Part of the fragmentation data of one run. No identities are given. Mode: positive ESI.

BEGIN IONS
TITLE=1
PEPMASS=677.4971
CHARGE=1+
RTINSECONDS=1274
150.981 100
379.385 2
423.351 1
522.386 1
536.530 3
633.767 2
640.647 1
641.683 1
658.647 6
659.617 13
END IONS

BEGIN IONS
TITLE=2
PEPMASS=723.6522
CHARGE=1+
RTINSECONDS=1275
381.462 100
382.443 8
393.480 3
398.443 5
399.464 6
411.486 4
663.664 8
END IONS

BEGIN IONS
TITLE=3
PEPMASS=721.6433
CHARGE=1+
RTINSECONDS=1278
366.333 3
378.399 3
380.347 100
381.333 21
398.357 6
439.425 21
440.471 4
566.645 2
662.679 4
END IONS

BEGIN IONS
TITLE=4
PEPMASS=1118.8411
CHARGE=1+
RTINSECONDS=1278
111.044 1
115.075 1
143.070 3
1118.843 100
END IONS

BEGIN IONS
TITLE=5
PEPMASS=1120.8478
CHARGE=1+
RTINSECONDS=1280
143.070 1
1120.846 100
END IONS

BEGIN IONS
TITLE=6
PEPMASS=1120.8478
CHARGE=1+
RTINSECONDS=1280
1120.238 82
1120.959 100
END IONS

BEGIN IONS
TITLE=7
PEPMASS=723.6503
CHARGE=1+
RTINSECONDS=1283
116.070 9
265.252 2
380.315 29
381.319 37
382.321 8
399.329 2
439.389 6
440.392 10
441.395 2
723.651 100
END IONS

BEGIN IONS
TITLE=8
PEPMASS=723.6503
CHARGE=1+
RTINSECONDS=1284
380.451 88
381.408 100
382.428 12
398.441 5
439.530 15
440.515 23
663.733 9
705.885 5
END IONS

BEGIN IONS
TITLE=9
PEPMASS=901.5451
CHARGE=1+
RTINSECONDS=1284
605.292 63
623.323 33
821.878 1
855.692 1
865.692 2
873.670 18
883.539 100
884.502 6
END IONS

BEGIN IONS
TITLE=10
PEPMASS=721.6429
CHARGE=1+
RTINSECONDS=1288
184.070 5
366.392 4
378.449 3
380.297 100
381.390 16
398.426 5
439.462 22
566.621 14
662.698 5
703.777 5
END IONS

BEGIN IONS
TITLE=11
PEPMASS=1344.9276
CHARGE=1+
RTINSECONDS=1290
670.736 9
682.698 5
724.600 19
834.836 7
914.513 15
916.612 7
1326.832 100
END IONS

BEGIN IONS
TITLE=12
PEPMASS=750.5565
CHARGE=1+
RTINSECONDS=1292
184.073 100
185.077 32
186.076 17
236.149 21
486.377 48
495.230 38
498.378 77
500.395 41
551.327 71
607.391 41
END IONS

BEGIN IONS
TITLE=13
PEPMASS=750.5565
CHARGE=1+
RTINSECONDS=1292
184.072 7
470.368 7
486.443 15
488.510 7
498.373 28
500.334 19
607.574 7
663.474 100
731.898 7
732.803 25
END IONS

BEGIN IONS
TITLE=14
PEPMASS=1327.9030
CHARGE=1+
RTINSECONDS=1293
495.280 31
496.288 29
551.326 18
552.388 21
607.476 21
608.463 33
609.501 19
663.484 65
664.508 100
665.505 65
END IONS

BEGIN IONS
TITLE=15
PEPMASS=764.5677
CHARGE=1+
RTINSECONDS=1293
102.127 13
124.999 2
184.073 100
185.077 25
186.077 9
495.242 2
500.397 2
551.302 1
END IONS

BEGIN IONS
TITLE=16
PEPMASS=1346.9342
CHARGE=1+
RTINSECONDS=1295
516.533 13
808.689 11
873.627 13
920.794 16
1000.898 12
1293.569 10
1303.493 8
1318.854 8
1328.820 100
1330.171 40
END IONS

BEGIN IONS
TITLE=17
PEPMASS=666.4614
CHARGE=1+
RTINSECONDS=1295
441.208 13
442.212 9
496.269 32
497.271 100
498.274 92
552.328 11
553.334 52
554.337 90
610.399 27
648.591 17
END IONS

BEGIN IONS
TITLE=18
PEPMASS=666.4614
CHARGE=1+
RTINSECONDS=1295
552.380 2
553.409 8
554.398 12
608.559 4
609.493 32
610.403 100
611.045 4
630.663 2
648.612 20
END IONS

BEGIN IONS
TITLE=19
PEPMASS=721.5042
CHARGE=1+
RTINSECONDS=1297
184.081 15
352.388 10
380.365 100
381.328 8
439.409 14
565.510 15
566.526 50
685.541 7
702.753 8
703.659 21
END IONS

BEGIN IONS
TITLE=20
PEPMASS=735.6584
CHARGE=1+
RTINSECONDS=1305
183.995 21
366.314 18
394.356 100
395.337 7
412.360 6
453.434 22
580.598 5
676.624 5
716.736 4
717.674 7
END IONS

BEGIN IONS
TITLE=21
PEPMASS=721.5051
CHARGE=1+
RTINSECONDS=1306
116.070 11
184.073 91
194.103 7
366.299 7
380.315 100
439.390 22
495.233 11
565.510 8
566.522 54
580.533 15
END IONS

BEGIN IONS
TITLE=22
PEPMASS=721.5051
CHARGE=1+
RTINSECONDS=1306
184.092 11
380.364 60
439.427 16
565.571 31
566.626 100
580.674 37
653.436 9
661.656 6
702.863 30
703.706 49
END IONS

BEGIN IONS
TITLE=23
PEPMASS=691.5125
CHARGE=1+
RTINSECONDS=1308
150.032 12
151.017 100
164.021 5
435.401 2
523.492 19
541.585 2
550.532 36
655.686 2
672.682 9
673.677 17
END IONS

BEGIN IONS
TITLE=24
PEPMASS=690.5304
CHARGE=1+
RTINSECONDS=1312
150.077 2
151.061 1
164.093 69
165.097 1
690.531 100
END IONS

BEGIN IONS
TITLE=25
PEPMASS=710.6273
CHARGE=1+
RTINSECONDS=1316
366.290 2
440.468 2
486.507 16
488.444 100
489.453 9
652.661 1
665.627 1
674.696 2
691.696 3
692.678 20
END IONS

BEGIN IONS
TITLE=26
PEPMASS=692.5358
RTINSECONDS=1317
164.093 20
165.097 6
692.535 100
END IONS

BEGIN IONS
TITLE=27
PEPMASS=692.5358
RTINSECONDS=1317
162.029 1
164.064 100
165.025 31
165.953 2
673.657 2
674.689 5
END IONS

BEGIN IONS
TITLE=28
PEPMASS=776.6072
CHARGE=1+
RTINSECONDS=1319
183.954 100
184.950 14
185.977 3
496.398 1
514.389 1
688.709 1
740.843 1
757.676 3
758.712 16
END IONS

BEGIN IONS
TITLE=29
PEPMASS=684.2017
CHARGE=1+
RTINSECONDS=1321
147.065 13
149.045 16
207.032 13
221.084 39
225.043 15
281.050 16
341.017 100
355.069 52
359.028 40
429.088 31
END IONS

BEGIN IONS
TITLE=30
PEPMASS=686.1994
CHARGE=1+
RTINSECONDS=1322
149.045 27
221.084 55
341.017 92
342.017 54
343.015 100
355.069 47
357.067 49
359.028 34
361.025 41
431.086 42
END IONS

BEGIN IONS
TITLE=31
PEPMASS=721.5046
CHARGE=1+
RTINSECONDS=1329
380.299 20
439.491 6
566.513 5
579.603 21
580.594 100
665.450 5
684.772 5
685.635 6
702.704 44
703.641 50
END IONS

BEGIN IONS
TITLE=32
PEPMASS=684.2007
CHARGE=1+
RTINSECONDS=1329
149.045 16
207.032 14
221.084 39
225.043 15
281.051 17
341.017 100
355.069 53
359.028 39
400.984 14
429.088 33
END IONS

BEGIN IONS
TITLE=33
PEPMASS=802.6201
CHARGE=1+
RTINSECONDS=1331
183.948 100
184.994 25
186.050 8
505.331 1
523.420 2
524.315 2
623.748 1
766.703 2
767.694 1
784.767 20
END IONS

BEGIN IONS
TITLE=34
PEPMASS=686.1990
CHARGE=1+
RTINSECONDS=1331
149.045 30
221.084 58
341.017 86
342.017 49
343.015 100
355.069 47
357.067 55
359.028 35
361.026 39
431.086 46
END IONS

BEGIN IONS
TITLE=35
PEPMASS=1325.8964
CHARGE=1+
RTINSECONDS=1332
735.783 16
1021.081 15
1031.747 15
1227.456 24
1250.115 27
1289.695 14
1290.901 30
1295.892 41
1307.135 45
1308.051 100
END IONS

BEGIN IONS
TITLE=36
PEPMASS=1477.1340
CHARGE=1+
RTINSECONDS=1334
343.209 18
422.050 18
534.729 22
552.307 19
607.385 24
734.744 24
964.227 19
1301.016 93
1302.025 100
1303.011 42
END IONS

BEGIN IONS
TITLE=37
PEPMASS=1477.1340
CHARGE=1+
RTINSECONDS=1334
1024.973 36
1039.003 22
1056.087 26
1057.006 66
1071.030 24
1088.218 24
1089.060 100
1121.119 29
1301.170 25
1302.180 26
END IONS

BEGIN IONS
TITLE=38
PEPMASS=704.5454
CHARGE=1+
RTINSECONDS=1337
148.994 1
162.059 1
163.991 59
165.050 2
541.462 1
563.553 14
685.558 2
686.591 4
687.779 1
704.543 100
END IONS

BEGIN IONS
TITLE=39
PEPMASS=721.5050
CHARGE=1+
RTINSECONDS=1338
380.320 17
409.306 15
482.573 9
565.596 6
579.695 17
580.577 100
653.547 7
685.591 9
702.802 59
703.663 71
END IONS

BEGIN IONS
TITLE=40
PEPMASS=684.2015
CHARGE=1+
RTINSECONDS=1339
147.065 13
149.045 17
221.084 41
225.043 15
281.050 16
341.017 100
355.070 54
359.028 39
400.984 13
429.088 30
END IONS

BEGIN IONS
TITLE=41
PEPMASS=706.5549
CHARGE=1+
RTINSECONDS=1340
164.049 100
165.028 28
542.552 2
687.663 3
688.715 5
END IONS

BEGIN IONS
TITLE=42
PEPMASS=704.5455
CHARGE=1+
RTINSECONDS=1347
161.991 1
164.094 100
165.063 3
446.525 1
447.464 1
563.600 27
685.623 1
686.715 7
688.058 3
END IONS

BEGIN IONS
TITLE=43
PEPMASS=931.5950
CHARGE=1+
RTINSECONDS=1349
579.264 2
593.276 53
594.284 2
621.272 20
652.288 40
653.296 100
654.306 4
857.556 4
871.571 2
931.593 27
END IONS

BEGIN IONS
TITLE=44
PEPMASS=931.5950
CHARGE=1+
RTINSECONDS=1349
593.367 26
594.372 3
621.381 3
652.428 9
653.387 100
654.390 9
857.640 12
871.663 5
899.609 10
931.585 14
END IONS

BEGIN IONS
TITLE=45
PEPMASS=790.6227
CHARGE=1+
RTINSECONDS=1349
184.043 100
185.028 21
186.012 6
506.458 1
524.486 2
754.770 4
772.810 58
773.599 3
END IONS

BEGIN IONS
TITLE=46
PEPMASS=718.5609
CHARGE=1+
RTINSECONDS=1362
164.025 52
165.001 2
555.446 2
563.520 1
577.602 100
682.696 1
699.649 4
700.694 9
701.719 1
END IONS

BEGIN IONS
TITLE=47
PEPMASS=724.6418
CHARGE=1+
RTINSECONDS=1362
380.374 6
381.331 2
439.449 1
454.548 2
474.519 1
486.520 6
488.475 100
489.450 14
705.715 2
706.739 6
END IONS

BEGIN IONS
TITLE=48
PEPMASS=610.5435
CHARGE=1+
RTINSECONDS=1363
266.284 3
272.258 9
284.294 4
320.330 14
334.346 3
338.341 21
352.356 4
574.555 11
578.549 12
592.565 100
END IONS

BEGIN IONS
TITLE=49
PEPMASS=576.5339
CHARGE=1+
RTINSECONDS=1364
263.241 10
295.257 14
306.267 44
307.246 10
313.317 11
319.272 18
324.271 100
338.318 17
557.594 13
558.557 44
END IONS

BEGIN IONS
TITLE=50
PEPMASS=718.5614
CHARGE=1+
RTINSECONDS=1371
164.048 26
460.424 2
461.413 3
577.605 100
658.529 3
681.673 1
682.674 4
699.729 12
700.675 24
701.682 2
END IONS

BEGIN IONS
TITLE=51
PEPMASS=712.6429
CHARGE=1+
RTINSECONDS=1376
442.410 2
460.469 9
461.455 1
474.480 6
475.472 1
488.488 100
489.407 14
693.814 2
694.728 4
END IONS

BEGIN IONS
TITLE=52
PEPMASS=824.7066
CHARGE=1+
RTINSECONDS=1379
95.086 2
135.116 2
168.078 7
184.073 100
249.269 2
284.297 3
641.557 3
788.746 2
806.610 6
806.763 8
END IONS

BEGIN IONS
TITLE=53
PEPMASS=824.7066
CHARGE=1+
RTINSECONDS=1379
184.028 5
662.683 3
764.791 3
765.722 5
766.734 3
788.847 14
789.748 3
792.688 5
806.763 100
807.662 10
END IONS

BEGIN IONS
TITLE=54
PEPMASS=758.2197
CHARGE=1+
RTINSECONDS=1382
147.065 26
149.045 34
221.084 43
281.050 100
299.061 39
341.017 71
355.069 39
359.028 27
415.036 45
429.088 15
END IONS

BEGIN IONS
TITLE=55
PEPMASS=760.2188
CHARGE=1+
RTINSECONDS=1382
147.065 41
149.045 56
221.084 54
281.050 100
282.051 39
283.048 49
299.061 38
341.017 56
343.015 47
417.034 40
END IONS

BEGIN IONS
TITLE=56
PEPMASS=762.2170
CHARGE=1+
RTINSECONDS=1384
147.065 18
149.045 21
184.073 100
221.084 18
281.050 27
282.051 20
283.048 32
343.015 28
357.067 13
417.034 16
END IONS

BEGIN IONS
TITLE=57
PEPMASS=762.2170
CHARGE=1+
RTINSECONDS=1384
184.034 52
281.020 57
282.023 34
282.998 73
431.117 62
433.105 36
505.153 82
506.190 71
507.136 100
744.811 28
END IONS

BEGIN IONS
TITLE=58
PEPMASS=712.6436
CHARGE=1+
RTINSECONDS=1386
442.402 2
460.463 2
474.427 1
488.480 100
489.442 22
676.615 2
693.696 5
694.705 12
695.706 1
END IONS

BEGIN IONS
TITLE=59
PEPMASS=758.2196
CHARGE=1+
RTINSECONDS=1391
147.065 27
149.044 32
221.084 41
225.042 14
281.050 100
299.061 35
341.017 68
355.069 36
359.027 28
415.035 44
END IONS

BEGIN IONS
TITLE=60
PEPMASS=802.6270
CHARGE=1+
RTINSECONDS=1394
183.991 100
524.344 2
581.706 1
605.521 1
622.530 2
640.638 30
715.649 2
766.807 2
784.759 11
785.705 2
END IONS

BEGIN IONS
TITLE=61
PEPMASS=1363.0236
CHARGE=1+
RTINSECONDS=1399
380.191 10
381.194 1
382.207 1
1363.020 100
END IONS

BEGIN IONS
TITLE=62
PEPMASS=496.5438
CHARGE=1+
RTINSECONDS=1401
240.221 43
268.307 100
296.303 70
END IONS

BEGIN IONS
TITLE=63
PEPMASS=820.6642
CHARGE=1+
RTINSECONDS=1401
259.221 4
276.255 6
382.355 2
422.419 2
478.447 6
628.697 3
640.658 100
642.683 15
658.661 35
802.773 8
END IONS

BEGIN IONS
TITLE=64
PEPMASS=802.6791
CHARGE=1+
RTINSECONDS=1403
184.005 100
394.318 3
518.341 3
524.455 4
640.697 41
647.807 3
766.738 8
774.853 2
784.766 65
785.622 6
END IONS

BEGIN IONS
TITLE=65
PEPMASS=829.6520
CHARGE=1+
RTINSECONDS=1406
184.073 100
185.076 13
411.361 13
429.372 16
517.258 9
534.262 12
535.269 27
551.265 15
801.569 5
811.548 4
END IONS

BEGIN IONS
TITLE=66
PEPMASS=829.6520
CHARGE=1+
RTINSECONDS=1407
184.052 4
411.329 43
429.363 52
534.308 2
535.294 7
551.313 7
793.717 2
811.711 16
812.628 3
829.651 100
END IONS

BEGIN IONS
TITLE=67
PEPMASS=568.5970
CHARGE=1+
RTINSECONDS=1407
284.296 6
296.332 3
302.338 6
312.326 8
326.336 12
330.391 5
532.625 8
549.767 3
550.646 100
551.588 8
END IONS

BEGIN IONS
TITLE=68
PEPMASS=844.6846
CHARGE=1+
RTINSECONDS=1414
184.073 100
185.076 16
523.269 44
537.250 8
539.263 27
549.249 23
566.250 23
567.259 89
664.616 9
844.695 7
END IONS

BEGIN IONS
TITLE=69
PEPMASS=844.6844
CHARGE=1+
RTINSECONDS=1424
184.073 100
185.075 12
212.947 9
222.017 7
262.253 7
566.252 8
567.259 22
658.580 7
664.619 27
826.728 8
END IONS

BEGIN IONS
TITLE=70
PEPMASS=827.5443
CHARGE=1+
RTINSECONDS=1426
521.351 2
548.651 6
549.258 100
550.079 3
561.538 1
665.687 1
799.605 18
808.950 1
809.702 8
END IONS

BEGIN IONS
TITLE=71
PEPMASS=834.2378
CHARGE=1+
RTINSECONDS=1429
149.044 34
221.084 67
281.050 66
282.051 26
283.048 27
299.061 27
341.016 27
355.069 100
356.070 50
357.067 77
END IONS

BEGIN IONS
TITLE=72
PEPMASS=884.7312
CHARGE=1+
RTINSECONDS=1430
177.054 6
473.344 13
474.348 6
547.232 20
562.480 6
569.437 15
570.438 23
606.244 16
607.255 100
866.682 18
END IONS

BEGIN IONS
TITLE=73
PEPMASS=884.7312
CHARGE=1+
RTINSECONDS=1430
569.630 7
570.553 9
606.617 8
607.286 31
609.359 8
848.787 9
849.859 60
852.795 6
866.809 100
867.864 27
END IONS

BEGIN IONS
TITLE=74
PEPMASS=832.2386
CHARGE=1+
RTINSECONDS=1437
147.065 18
149.045 22
184.073 56
221.084 51
266.998 18
281.051 56
299.061 20
341.017 32
355.069 100
415.036 23
END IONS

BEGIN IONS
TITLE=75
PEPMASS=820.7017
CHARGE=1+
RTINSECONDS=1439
236.118 1
500.462 3
510.462 19
528.500 64
529.459 2
556.555 6
784.801 2
802.812 22
803.725 1
820.711 100
END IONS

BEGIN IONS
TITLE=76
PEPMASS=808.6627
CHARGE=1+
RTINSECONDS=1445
262.205 6
384.383 2
616.657 6
628.633 100
629.331 3
630.644 14
646.627 28
772.761 1
790.770 17
END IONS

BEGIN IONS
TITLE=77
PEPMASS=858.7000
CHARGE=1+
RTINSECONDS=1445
580.369 10
581.440 5
696.723 100
822.803 10
823.819 5
826.912 4
830.848 4
840.165 6
840.820 93
841.718 12
END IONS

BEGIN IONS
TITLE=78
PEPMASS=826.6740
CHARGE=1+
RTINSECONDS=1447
124.999 1
168.077 2
184.073 100
537.467 1
547.230 1
548.232 2
808.639 2
826.673 12
END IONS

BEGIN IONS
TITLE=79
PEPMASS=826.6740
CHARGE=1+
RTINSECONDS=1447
184.029 18
537.470 5
548.276 4
572.567 5
664.800 7
790.723 8
794.796 3
798.684 4
808.743 100
809.672 12
END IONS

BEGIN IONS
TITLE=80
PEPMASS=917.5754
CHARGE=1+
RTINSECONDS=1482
503.244 26
521.254 17
552.272 34
565.244 53
579.259 100
606.247 27
607.255 64
639.280 79
799.551 21
885.551 38
END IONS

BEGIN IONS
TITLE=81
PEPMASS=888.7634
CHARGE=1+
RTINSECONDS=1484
595.601 5
597.613 5
608.630 6
609.371 51
610.354 100
611.345 13
852.767 8
853.811 25
870.799 80
871.854 38
END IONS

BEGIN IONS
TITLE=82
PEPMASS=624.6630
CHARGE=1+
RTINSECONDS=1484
267.232 12
268.234 12
296.274 7
300.318 27
323.311 12
324.359 21
356.391 30
588.677 7
592.666 9
606.699 100
END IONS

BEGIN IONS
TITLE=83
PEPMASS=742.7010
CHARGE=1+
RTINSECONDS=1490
423.445 4
441.424 4
684.722 17
697.997 4
706.631 8
707.680 7
710.776 4
723.704 37
724.701 100
725.640 30
END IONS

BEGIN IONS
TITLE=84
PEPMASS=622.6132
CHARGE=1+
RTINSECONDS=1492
267.193 67
295.327 5
300.365 7
312.367 12
323.275 93
356.339 11
593.794 3
594.673 7
604.614 100
605.639 7
END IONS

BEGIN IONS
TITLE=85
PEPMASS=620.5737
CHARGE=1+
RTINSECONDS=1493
163.103 9
231.128 13
265.210 20
284.347 12
321.391 21
378.371 12
585.726 11
592.764 100
602.629 71
603.608 52
END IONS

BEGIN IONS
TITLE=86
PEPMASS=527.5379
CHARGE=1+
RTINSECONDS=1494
269.205 8
283.335 7
285.234 12
299.315 9
303.213 100
317.257 36
389.254 4
471.365 5
508.734 5
509.544 15
END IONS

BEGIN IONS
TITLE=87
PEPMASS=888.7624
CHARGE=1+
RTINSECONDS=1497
589.541 12
591.562 11
592.564 9
593.679 8
609.331 9
610.349 14
852.864 9
853.837 22
870.818 100
871.766 82
END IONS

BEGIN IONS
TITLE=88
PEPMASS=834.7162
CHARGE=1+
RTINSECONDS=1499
545.548 4
547.502 7
549.495 2
563.531 14
567.524 3
569.536 6
798.852 5
799.761 7
816.865 100
817.734 20
END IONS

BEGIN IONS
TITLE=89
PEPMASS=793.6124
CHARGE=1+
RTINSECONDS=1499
197.012 9
355.195 10
527.446 5
669.664 4
729.678 6
743.647 10
757.845 6
761.678 22
762.682 4
775.764 100
END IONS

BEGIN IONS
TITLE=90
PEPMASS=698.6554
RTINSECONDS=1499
262.252 6
263.255 7
280.263 9
281.266 10
296.294 9
299.276 6
311.294 7
312.297 7
662.640 23
680.651 100
END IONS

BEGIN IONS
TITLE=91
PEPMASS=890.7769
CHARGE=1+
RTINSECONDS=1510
573.493 7
594.525 8
595.515 12
596.490 25
597.494 32
598.495 9
599.504 9
855.751 31
872.889 100
873.744 76
END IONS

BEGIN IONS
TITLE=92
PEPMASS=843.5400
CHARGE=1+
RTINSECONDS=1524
503.290 6
565.274 100
566.369 1
577.502 4
807.807 1
824.947 2
825.791 9
END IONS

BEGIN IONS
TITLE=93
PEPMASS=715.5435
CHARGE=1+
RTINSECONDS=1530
187.062 4
227.062 7
529.553 7
541.543 6
579.541 4
591.583 5
678.747 4
679.765 4
696.761 100
697.715 88
END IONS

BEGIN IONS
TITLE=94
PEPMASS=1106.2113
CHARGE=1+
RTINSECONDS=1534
296.331 3
297.334 2
535.599 2
552.606 50
553.610 100
554.613 48
END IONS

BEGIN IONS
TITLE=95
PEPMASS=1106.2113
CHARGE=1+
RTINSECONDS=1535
552.692 48
553.645 100
554.621 49
END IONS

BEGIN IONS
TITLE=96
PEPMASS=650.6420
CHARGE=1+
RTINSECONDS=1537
266.284 5
284.294 9
295.299 26
300.290 2
322.346 9
323.330 26
340.356 100
384.382 4
632.633 17
650.637 70
END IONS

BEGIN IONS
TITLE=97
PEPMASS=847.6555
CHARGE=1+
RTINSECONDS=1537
581.382 6
635.486 7
661.645 2
689.630 10
690.552 2
811.820 8
819.768 4
829.159 17
829.865 100
830.821 9
END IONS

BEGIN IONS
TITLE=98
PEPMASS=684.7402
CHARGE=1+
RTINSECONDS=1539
132.138 15
133.141 3
264.268 8
265.253 4
282.279 17
300.289 8
552.607 21
553.610 100
648.628 4
666.647 9
END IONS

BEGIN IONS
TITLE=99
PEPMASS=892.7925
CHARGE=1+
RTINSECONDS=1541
594.537 7
595.481 16
596.485 27
597.502 34
598.531 24
599.551 22
600.527 8
857.845 10
875.098 51
875.781 100
END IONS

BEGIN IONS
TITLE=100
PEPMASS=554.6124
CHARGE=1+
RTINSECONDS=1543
283.319 1
296.331 14
297.334 20
298.337 5
300.325 2
301.329 2
535.600 9
536.604 6
554.614 100
END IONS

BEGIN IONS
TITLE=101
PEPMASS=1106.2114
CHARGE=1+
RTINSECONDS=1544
296.330 4
297.334 2
535.598 1
552.607 52
553.610 100
554.613 50
END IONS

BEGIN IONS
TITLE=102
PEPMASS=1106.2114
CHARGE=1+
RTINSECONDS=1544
552.673 52
553.627 100
554.606 51
END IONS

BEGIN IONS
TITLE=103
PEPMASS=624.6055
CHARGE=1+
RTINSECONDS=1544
191.140 5
382.385 5
387.421 7
389.380 6
415.494 6
457.543 9
483.527 5
525.549 13
606.695 40
607.640 100
END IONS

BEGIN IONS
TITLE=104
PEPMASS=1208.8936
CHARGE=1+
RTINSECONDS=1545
780.651 6
835.828 51
853.830 28
930.563 6
1151.016 9
1173.236 6
1177.207 6
1181.125 8
1190.986 100
1192.074 8
END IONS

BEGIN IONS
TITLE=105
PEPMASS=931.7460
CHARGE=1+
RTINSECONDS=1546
431.428 6
653.216 7
693.582 6
871.606 9
873.832 11
895.893 8
899.956 8
913.041 32
913.898 100
914.756 15
END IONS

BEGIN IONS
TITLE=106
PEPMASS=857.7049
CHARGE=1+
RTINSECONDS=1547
501.494 6
529.530 6
573.557 11
575.546 100
601.569 9
603.564 81
633.545 27
634.604 6
839.308 13
839.910 57
END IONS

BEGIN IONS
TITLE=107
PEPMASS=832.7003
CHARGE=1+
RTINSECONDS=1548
109.101 15
184.073 52
242.247 53
272.259 24
296.330 51
326.340 29
354.333 15
796.790 37
814.588 17
814.805 100
END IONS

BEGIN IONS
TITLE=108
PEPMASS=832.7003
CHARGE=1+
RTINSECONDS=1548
272.305 3
397.427 15
401.239 5
575.585 3
576.607 3
624.558 3
796.836 5
797.841 4
814.818 100
815.712 9
END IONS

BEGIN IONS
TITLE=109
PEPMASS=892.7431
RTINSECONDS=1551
594.556 5
595.567 15
596.600 36
597.557 36
598.563 9
599.572 10
857.791 8
874.226 6
875.099 28
875.810 100
END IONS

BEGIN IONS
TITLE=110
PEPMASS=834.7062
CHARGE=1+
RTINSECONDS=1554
431.435 1
547.571 1
549.628 2
550.530 1
568.556 1
798.807 4
802.926 6
806.798 1
816.812 100
817.808 5
END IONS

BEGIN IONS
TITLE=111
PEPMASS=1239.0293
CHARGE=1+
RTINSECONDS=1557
379.324 17
397.298 16
411.249 36
694.653 9
793.613 11
807.572 8
1023.880 11
1203.094 12
1220.984 100
1222.097 18
END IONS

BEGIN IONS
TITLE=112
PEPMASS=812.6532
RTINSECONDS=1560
534.394 12
535.316 100
794.761 2
END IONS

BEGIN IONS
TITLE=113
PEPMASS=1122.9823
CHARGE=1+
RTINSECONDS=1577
694.635 4
969.150 3
1062.682 4
1077.173 4
1087.115 16
1088.199 6
1091.081 6
1094.991 5
1105.022 100
1106.068 9
END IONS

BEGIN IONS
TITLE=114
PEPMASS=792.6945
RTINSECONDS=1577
374.377 19
392.388 34
410.398 19
520.443 27
521.446 30
526.397 17
548.475 14
549.479 17
756.720 24
774.732 100
END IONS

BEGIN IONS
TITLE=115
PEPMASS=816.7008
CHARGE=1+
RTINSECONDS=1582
519.552 7
533.589 5
545.534 100
547.517 48
550.471 4
559.555 7
573.542 9
781.774 7
799.002 39
799.799 50
END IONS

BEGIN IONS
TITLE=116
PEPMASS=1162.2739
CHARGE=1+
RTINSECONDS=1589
296.330 1
324.359 1
563.632 2
580.638 49
581.641 100
582.644 49
END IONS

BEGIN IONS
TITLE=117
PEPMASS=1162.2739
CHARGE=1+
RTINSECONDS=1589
580.780 48
581.740 100
582.684 48
END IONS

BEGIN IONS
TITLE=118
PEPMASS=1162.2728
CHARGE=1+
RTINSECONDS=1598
324.362 1
563.632 2
580.638 50
581.641 100
582.644 49
END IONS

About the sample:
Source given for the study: soil microbial community
MS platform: LTQ Orbitrap Velos Pro
Method: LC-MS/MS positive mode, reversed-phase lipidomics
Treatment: rewetting with water to 19% gravimetric water
Time: 180 min after wet-up
Material: arid grassland soil
Project: Influence of drought and wet-up on the soil lipidome (PNNL Soils SFA)
